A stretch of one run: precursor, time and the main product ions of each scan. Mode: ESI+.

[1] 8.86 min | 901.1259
140.067	5
158.967	4
184.892	4
216.923	4
218.917	4
226.954	11
239.100	4
241.077	4
299.060	4
330.255	3
370.793	4
420.894	4
432.979	3
534.974	3
733.573	3
835.676	4
899.180	9
901.118	100

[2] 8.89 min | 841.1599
167.051	2
184.076	6
200.952	3
216.928	3
223.064	3
226.951	11
305.975	3
318.847	2
362.935	5
371.112	2
419.009	3
475.012	2
718.187	2
781.191	4
784.194	3
839.158	9
839.211	19
841.158	100

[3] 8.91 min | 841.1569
158.973	3
184.072	5
192.014	3
200.951	10
226.942	8
294.940	4
359.035	4
371.095	3
414.391	3
425.286	2
553.023	3
663.504	4
672.647	2
728.672	2
781.164	3
784.196	3
839.216	10
841.158	100

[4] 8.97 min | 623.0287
158.964	10
184.882	10
216.924	17
289.941	12
290.930	11
329.953	9
331.952	13
393.958	10
413.979	12
415.965	14
455.982	20
457.989	9
476.000	16
477.986	59
540.006	100
541.009	18
558.008	30
623.036	95

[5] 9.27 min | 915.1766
158.973	5
176.068	5
200.938	9
200.956	12
216.927	10
218.918	5
226.952	17
239.099	6
299.073	8
336.933	8
373.230	7
475.871	6
504.967	8
702.042	6
855.211	6
913.177	8
913.233	10
915.179	100

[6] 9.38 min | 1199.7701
223.065	4
226.958	4
239.099	4
362.938	3
498.911	4
939.951	3
1197.762	8
1199.778	100

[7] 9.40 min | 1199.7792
226.954	2
675.374	2
836.717	2
1197.812	2
1199.788	100

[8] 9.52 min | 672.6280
135.002	6
163.050	4
200.957	11
216.918	10
218.904	7
226.951	9
270.989	4
299.072	4
299.131	4
672.624	100

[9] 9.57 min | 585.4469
107.958	6
135.008	7
176.064	9
184.883	7
216.925	28
218.932	5
226.952	11
232.914	6
242.854	11
243.949	6
244.985	7
252.883	11
258.958	6
529.385	8
585.450	100

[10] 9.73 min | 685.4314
685.431	100

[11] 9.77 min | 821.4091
226.951	7
685.432	100
686.438	54
687.431	14
726.446	4

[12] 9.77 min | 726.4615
685.432	100
686.435	45
687.438	12

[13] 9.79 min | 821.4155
158.958	6
216.928	7
226.952	14
310.919	5
352.899	4
685.231	4
685.340	15
685.437	100
686.439	66
687.399	8
687.440	17
688.452	7
726.466	4

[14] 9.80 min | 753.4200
158.972	8
216.930	18
218.930	9
226.947	15
270.979	7
296.895	6
495.308	6
496.246	7
559.496	9
615.472	15
616.481	9
617.497	7
685.298	6
685.432	100
686.314	8
686.436	47
687.408	13
704.485	7

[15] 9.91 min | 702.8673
135.010	6
158.968	30
161.011	5
200.950	5
226.953	100
274.988	4
294.937	12
362.919	8
430.916	6
699.580	4

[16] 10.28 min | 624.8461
158.966	30
200.949	6
216.923	17
218.915	9
226.949	42
351.925	6
354.883	6
391.979	6
393.967	9
455.971	6
456.005	6
475.995	7
477.995	8
539.996	20
621.932	7
622.028	100
622.959	7
623.032	16

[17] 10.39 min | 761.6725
158.963	24
184.979	15
200.962	32
216.926	67
218.927	46
226.953	100
270.984	28
284.927	16
287.944	15
288.001	17
352.905	20
354.897	16
378.913	15
420.884	20
422.881	21
491.036	21
693.479	16
759.658	17

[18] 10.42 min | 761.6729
158.967	15
176.065	12
200.953	15
216.920	47
218.923	27
223.136	9
226.905	29
226.953	85
229.007	8
238.996	8
245.984	8
270.986	13
287.965	9
294.931	14
352.871	10
420.882	12
486.980	8
761.684	100

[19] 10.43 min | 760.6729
158.967	15
200.951	13
216.924	24
217.091	7
218.924	14
226.920	7
226.951	42
227.956	7
282.990	6
287.942	6
294.942	11
336.910	6
352.874	6
352.901	10
354.899	6
422.889	7
490.932	6
760.674	100

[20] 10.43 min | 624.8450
107.977	6
135.007	12
158.969	20
216.905	9
216.927	16
218.915	11
226.952	23
269.927	6
289.982	6
353.948	7
393.952	6
455.990	6
477.994	7
540.008	15
621.921	9
622.023	100
623.019	18
623.054	13

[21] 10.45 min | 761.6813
158.946	7
158.967	15
200.955	7
216.927	44
217.000	6
218.922	12
226.952	56
243.940	7
260.137	6
284.937	6
336.923	6
354.904	11
362.933	8
365.122	6
420.903	8
501.924	6
758.611	6
761.673	100

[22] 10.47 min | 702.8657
158.968	41
226.953	100
228.960	6
294.938	13
362.931	9
430.926	4

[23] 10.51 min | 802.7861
158.966	28
177.094	6
200.956	10
216.925	7
226.955	100
243.943	6
260.960	7
270.980	7
294.940	23
324.897	6
362.905	7
362.935	9
392.889	14
409.929	5
481.121	6
529.930	6

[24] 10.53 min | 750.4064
135.009	4
226.947	5
693.335	5
709.380	100
710.374	58
711.375	41
712.282	4
712.376	16
713.383	5
750.400	5

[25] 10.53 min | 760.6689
112.048	2
158.968	3
216.924	12
218.923	7
226.953	16
240.268	2
304.953	2
352.903	2
485.104	2
713.507	2
728.691	2
758.605	3
758.655	2
760.675	100

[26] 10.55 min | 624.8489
158.971	17
216.918	28
217.082	6
218.918	14
226.914	8
226.958	15
228.963	7
267.932	5
285.066	7
340.355	6
475.966	8
477.983	9
540.004	11
540.998	6
558.029	5
622.030	100
623.018	17
623.050	16

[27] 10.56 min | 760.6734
158.970	5
184.050	2
200.952	3
216.929	4
218.920	2
223.063	2
226.913	4
226.951	9
257.153	2
352.785	2
352.893	4
354.895	3
362.925	4
372.950	2
420.875	3
430.918	2
498.890	3
760.672	100

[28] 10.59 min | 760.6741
148.035	2
158.968	4
175.033	2
200.944	3
216.925	8
218.915	2
226.906	2
226.945	12
267.045	2
270.972	2
352.893	2
354.962	2
558.993	1
693.596	2
757.657	2
757.705	2
758.656	2
760.670	100

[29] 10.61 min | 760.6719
158.969	4
176.070	2
216.925	7
218.918	2
226.953	16
269.969	1
270.979	2
284.916	2
286.895	3
294.764	1
294.944	2
308.946	1
362.923	3
372.946	2
382.257	1
421.893	2
743.034	2
760.676	100

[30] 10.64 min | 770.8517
158.965	21
226.953	100
294.945	8
362.926	25
430.914	14

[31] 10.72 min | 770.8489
158.969	18
226.952	100
227.960	6
294.938	7
298.027	4
362.922	11

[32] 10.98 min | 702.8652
158.965	27
226.952	100
294.940	12
362.928	7

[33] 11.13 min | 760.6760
158.969	3
187.001	2
226.952	11
286.091	2
372.892	3
487.388	2
760.676	100

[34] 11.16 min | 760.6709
158.963	5
226.950	11
233.217	2
270.969	3
350.973	3
421.914	2
422.923	2
717.072	2
739.702	2
760.672	100

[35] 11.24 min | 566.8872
158.932	12
158.965	82
162.051	9
226.954	100

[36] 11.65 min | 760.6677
135.008	9
189.031	5
190.984	6
216.906	8
226.953	24
350.343	6
760.666	100

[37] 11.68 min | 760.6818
148.984	5
204.060	6
226.951	15
236.931	5
254.984	5
270.981	5
302.981	6
425.354	5
760.675	100

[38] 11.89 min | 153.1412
96.085	14
112.107	5
125.115	8
136.078	6
153.140	100

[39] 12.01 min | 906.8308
158.961	12
226.903	11
226.952	100
227.958	7
243.938	5
247.005	6
294.897	5
294.946	18
362.865	6
362.929	24
416.995	5
430.884	11
430.921	20
431.883	6
498.888	6
566.875	7
634.874	6

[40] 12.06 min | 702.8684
158.967	31
162.055	5
226.953	100
227.956	8
294.938	13
362.923	9

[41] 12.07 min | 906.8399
129.993	5
158.963	12
173.024	6
226.886	4
226.951	100
227.945	9
243.941	5
294.942	15
315.000	4
362.922	48
430.914	38
498.858	5
498.909	7
638.878	4

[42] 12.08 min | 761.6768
107.974	18
158.969	85
161.019	19
200.955	44
214.005	16
216.920	37
218.921	30
226.951	100
243.953	15
255.124	16
270.990	26
324.949	16
349.242	16
352.909	21
354.892	22

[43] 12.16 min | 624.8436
107.967	6
158.967	11
200.953	6
202.988	6
206.971	5
216.926	32
226.954	35
247.930	5
393.969	11
413.966	10
415.941	5
475.974	5
519.995	5
540.008	18
541.023	4
621.855	6
622.029	100
623.033	23

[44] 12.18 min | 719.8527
107.972	11
135.001	5
158.969	27
184.076	8
200.952	21
226.951	100
227.962	6
228.956	5
243.943	36
244.991	5
254.864	4
286.925	5
312.063	6
314.027	4
362.924	10
373.199	5
379.918	13
430.854	4

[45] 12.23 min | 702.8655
158.966	21
226.952	100
294.936	4
362.924	14
430.911	5

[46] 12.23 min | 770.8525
158.967	19
226.952	100
227.955	4
294.938	6
362.925	20
430.913	12

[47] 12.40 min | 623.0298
289.945	12
291.931	5
331.951	17
333.946	7
351.954	8
353.959	6
393.972	25
413.981	16
414.981	5
415.971	17
455.985	24
457.973	6
475.994	24
477.983	25
540.008	100
541.011	11
558.013	25
623.029	90

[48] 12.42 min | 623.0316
289.943	11
290.932	7
291.940	8
329.958	7
331.955	18
351.947	7
353.964	8
393.970	27
413.975	15
415.968	17
455.991	21
457.983	8
475.994	15
477.989	46
540.003	100
541.007	13
558.016	35
623.030	86

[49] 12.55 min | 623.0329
289.945	11
331.955	16
349.967	7
351.960	10
353.956	7
393.971	23
413.974	12
415.968	19
416.964	6
455.987	20
457.982	8
475.996	30
477.988	47
478.988	7
540.006	100
541.015	10
558.016	39
623.031	97

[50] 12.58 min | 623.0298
289.947	8
331.953	13
351.958	12
353.954	9
393.971	30
395.970	6
413.976	20
415.970	14
455.988	19
457.979	7
475.995	26
477.989	43
478.989	6
540.006	100
541.003	15
558.018	38
559.028	6
623.033	91

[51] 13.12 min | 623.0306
269.937	7
289.945	5
331.951	13
351.958	11
353.957	6
393.969	26
395.966	4
413.977	14
415.974	15
455.987	18
457.984	8
475.996	24
477.988	39
478.986	6
540.005	100
541.012	16
558.016	35
623.034	92

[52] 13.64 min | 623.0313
287.951	6
289.947	9
329.960	5
331.954	13
333.953	7
351.960	9
373.966	5
393.969	22
413.976	16
415.970	18
455.985	19
457.978	7
475.993	23
477.990	43
540.006	100
541.008	15
558.015	36
623.031	89

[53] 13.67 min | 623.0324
269.940	6
289.944	9
290.926	5
331.955	11
351.959	11
352.941	5
393.968	25
395.969	5
413.978	15
415.970	17
455.988	20
475.995	21
477.987	42
478.989	6
540.007	100
541.007	10
558.018	33
623.032	84

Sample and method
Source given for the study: animalia
MS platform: maXis
Preparation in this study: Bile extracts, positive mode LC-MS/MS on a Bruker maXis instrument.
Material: bile
Method: positive mode LC-MS/MS, maXis
Dataset: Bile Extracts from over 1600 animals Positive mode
